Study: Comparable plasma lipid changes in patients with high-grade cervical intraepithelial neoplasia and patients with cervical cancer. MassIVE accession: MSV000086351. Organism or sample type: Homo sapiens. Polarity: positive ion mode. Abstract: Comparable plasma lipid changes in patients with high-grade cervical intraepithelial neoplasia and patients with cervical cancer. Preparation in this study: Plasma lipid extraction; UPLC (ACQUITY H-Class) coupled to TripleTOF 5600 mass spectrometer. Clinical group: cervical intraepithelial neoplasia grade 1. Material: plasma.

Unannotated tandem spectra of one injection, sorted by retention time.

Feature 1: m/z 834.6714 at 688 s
m/z	intensity
776.6049	1.000
834.6606	0.971
776.6127	0.766
834.6688	0.703
834.6769	0.486
776.5891	0.474
776.6364	0.406

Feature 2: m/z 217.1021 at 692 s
m/z	intensity
217.1048	1.000
158.0120	0.609
158.0085	0.386
98.9774	0.332
175.9828	0.109
199.1713	0.109
157.0208	0.054
157.0350	0.054

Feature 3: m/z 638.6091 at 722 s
m/z	intensity
638.6072	1.000
638.6000	0.502
292.2218	0.040
301.1408	0.040
311.2797	0.040
386.3776	0.040
488.8884	0.040
516.7855	0.040
578.1415	0.040
586.7993	0.040

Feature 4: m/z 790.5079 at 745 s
m/z	intensity
790.5154	1.000
790.5035	0.718
732.5708	0.282
752.5603	0.282

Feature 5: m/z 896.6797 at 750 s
m/z	intensity
838.6201	1.000
838.6119	0.759
896.6899	0.671
838.6283	0.616
896.6772	0.588
838.5914	0.426
838.6365	0.426
838.6610	0.329

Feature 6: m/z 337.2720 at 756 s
m/z	intensity
59.0645	1.000
59.0689	0.567
337.2741	0.298
216.9483	0.084
279.0931	0.084

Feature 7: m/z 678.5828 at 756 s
m/z	intensity
678.5774	1.000
59.0634	0.203
602.4745	0.065
618.8561	0.065

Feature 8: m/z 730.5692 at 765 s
m/z	intensity
730.5605	1.000
730.5758	0.782
730.5682	0.611
589.5679	0.172
589.5474	0.084
728.2710	0.084
59.0676	0.042
647.2411	0.042
657.8340	0.042

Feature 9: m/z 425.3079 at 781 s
m/z	intensity
425.3091	1.000
425.3062	0.423
425.3033	0.366
425.3120	0.314
86.0908	0.052
97.0662	0.052
205.0417	0.052
226.1568	0.052
234.1170	0.052
240.1524	0.052

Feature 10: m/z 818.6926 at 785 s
m/z	intensity
760.6126	1.000
760.6438	0.842
818.6927	0.688
760.6282	0.602
818.7048	0.597
818.6805	0.517
760.6594	0.411
760.5853	0.240

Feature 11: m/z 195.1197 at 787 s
m/z	intensity
195.1200	1.000
89.0619	0.168
133.0882	0.109
59.0504	0.054
113.0063	0.054
116.9757	0.054
119.1002	0.054
120.0504	0.054
120.8645	0.054
123.0552	0.054

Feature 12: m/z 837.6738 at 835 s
m/z	intensity
837.6762	1.000
837.6680	0.825
731.5955	0.070

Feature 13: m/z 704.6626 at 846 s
m/z	intensity
704.6594	1.000
704.6707	0.749
59.0636	0.103

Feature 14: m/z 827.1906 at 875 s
m/z	intensity
816.6922	1.000
827.1834	1.000
816.7043	0.920
815.7032	0.777
827.1956	0.773
815.6952	0.647
815.6790	0.433
816.6841	0.395

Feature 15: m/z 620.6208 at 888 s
m/z	intensity
620.6119	1.000
620.6260	0.946
620.5978	0.332
620.4324	0.277
620.5662	0.277
620.5309	0.223
620.5732	0.223
620.6577	0.223
620.4113	0.168
620.5521	0.168

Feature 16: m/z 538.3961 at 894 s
m/z	intensity
538.3947	1.000
538.3881	0.783
505.1028	0.287
283.0466	0.217
521.1433	0.217
260.1374	0.140
521.1111	0.140

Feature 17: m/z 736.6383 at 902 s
m/z	intensity
736.6405	1.000
736.6290	0.994
701.5775	0.243
577.5262	0.118
652.6976	0.118
701.5512	0.118

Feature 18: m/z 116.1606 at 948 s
m/z	intensity
74.0981	1.000
72.0833	0.067
73.8757	0.025

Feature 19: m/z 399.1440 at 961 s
m/z	intensity
59.0635	1.000

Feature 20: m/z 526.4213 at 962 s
m/z	intensity
526.4175	1.000
526.4240	0.804
468.2854	0.510
509.3925	0.294
327.1924	0.196

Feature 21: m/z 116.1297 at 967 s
m/z	intensity
74.0984	1.000
72.0824	0.054
88.1125	0.024

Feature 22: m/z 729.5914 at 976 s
m/z	intensity
729.6019	1.000
729.5829	0.773
729.5599	0.493
729.5905	0.493
729.5714	0.413
729.6134	0.413
729.6287	0.413
729.5333	0.267
729.5485	0.267
729.4264	0.227

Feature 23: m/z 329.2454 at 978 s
m/z	intensity
174.9906	1.000
252.9908	1.000
98.9856	0.836
251.0036	0.836
252.9998	0.836
176.9848	0.508

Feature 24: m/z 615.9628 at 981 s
m/z	intensity
615.9604	1.000
615.9674	0.397
512.0074	0.103

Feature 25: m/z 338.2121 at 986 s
m/z	intensity
338.2162	1.000
59.0653	0.646
59.0610	0.538
58.8885	0.073
60.0598	0.069
60.0718	0.069
60.0795	0.069
321.3221	0.069

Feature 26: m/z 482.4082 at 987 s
m/z	intensity
482.4046	1.000
482.4139	0.663
424.2432	0.217
465.3720	0.217
59.0675	0.109
88.1160	0.109
422.8969	0.109
465.3476	0.109

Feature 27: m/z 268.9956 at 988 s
m/z	intensity
268.9942	1.000
268.9989	1.000
186.9962	0.897
186.9923	0.794
186.9885	0.456
187.0001	0.456
251.9670	0.294
104.9890	0.250
104.9962	0.250
187.0349	0.250

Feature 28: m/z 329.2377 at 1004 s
m/z	intensity
329.2380	1.000
252.9978	0.663
329.2329	0.663
174.9924	0.446
98.9827	0.337
174.9980	0.337
250.9971	0.337
252.9888	0.337

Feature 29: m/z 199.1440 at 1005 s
m/z	intensity
158.0083	1.000
199.1472	0.821
98.9772	0.643
158.0154	0.643
111.1144	0.464
157.9746	0.357
158.0048	0.357
179.0264	0.357

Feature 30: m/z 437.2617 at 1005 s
m/z	intensity
437.2668	1.000
437.2580	0.842
181.0204	0.233
377.1243	0.150
377.1490	0.150
379.2097	0.150

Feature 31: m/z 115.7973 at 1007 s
m/z	intensity
74.0979	1.000
72.0832	0.046

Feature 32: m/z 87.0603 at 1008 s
m/z	intensity
87.0597	1.000
87.0571	0.967
69.0745	0.063
59.0536	0.060
59.0666	0.060
57.0588	0.030
58.0600	0.030
58.0665	0.030
59.0471	0.030
59.0579	0.030

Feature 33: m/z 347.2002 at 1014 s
m/z	intensity
347.2039	1.000
59.0631	0.047

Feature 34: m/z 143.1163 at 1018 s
m/z	intensity
143.1170	1.000
143.1136	0.366
84.0838	0.160
84.0800	0.103
101.1067	0.103
101.1138	0.103
58.0439	0.052
59.0645	0.052
91.0529	0.052
97.0788	0.052

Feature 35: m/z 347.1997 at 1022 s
m/z	intensity
347.2043	1.000
347.1964	0.554
59.0698	0.054

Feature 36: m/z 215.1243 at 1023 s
m/z	intensity
59.0611	1.000
215.1229	0.836
156.9478	0.672
156.9531	0.672
127.1128	0.328
157.0327	0.328
173.1263	0.328

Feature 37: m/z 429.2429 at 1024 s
m/z	intensity
59.0611	1.000

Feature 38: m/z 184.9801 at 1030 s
m/z	intensity
184.9828	1.000
84.0839	0.392
92.0479	0.392
142.9363	0.392
143.9618	0.392

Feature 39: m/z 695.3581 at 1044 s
m/z	intensity
695.3600	1.000
695.3488	0.897
59.0676	0.066
59.0600	0.033

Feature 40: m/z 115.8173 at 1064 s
m/z	intensity
74.0982	1.000
72.0822	0.065

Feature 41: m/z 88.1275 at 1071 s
m/z	intensity
88.1138	1.000
88.1125	0.858
88.1151	0.493
88.1111	0.379
88.1164	0.177

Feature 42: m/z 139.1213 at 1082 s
m/z	intensity
139.1208	1.000
139.1241	0.726
97.0746	0.121
97.0816	0.091
97.9913	0.059
56.0568	0.029
69.0334	0.029
83.0621	0.029
93.0755	0.029
95.0845	0.029

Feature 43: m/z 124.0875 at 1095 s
m/z	intensity
124.0852	1.000
82.9989	0.277
82.9963	0.168
55.0562	0.109
83.0130	0.109
83.0620	0.109
83.0568	0.054
83.0697	0.054
107.0737	0.054
111.0054	0.054

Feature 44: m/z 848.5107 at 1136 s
m/z	intensity
848.5135	1.000
848.5053	0.631
724.7582	0.108
786.7720	0.108
817.2846	0.046
817.5634	0.046
817.6845	0.046
817.8340	0.046
818.2381	0.046
818.9860	0.046

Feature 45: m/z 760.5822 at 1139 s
m/z	intensity
760.5726	1.000
760.5804	0.806
760.5920	0.710
184.0748	0.045

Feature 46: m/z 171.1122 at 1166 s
m/z	intensity
72.0487	1.000
72.0427	0.645
89.0698	0.645
89.0765	0.645
89.0832	0.645
171.1115	0.645
58.0697	0.322
59.0699	0.322
93.0619	0.322
128.9482	0.322

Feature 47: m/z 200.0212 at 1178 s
m/z	intensity
140.0019	1.000
98.9756	0.965
158.9970	0.573
139.9986	0.497
98.9826	0.427
159.0326	0.357
159.0291	0.252
200.0231	0.182
200.0191	0.140
